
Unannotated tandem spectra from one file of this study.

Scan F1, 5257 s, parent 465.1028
465.1028	100
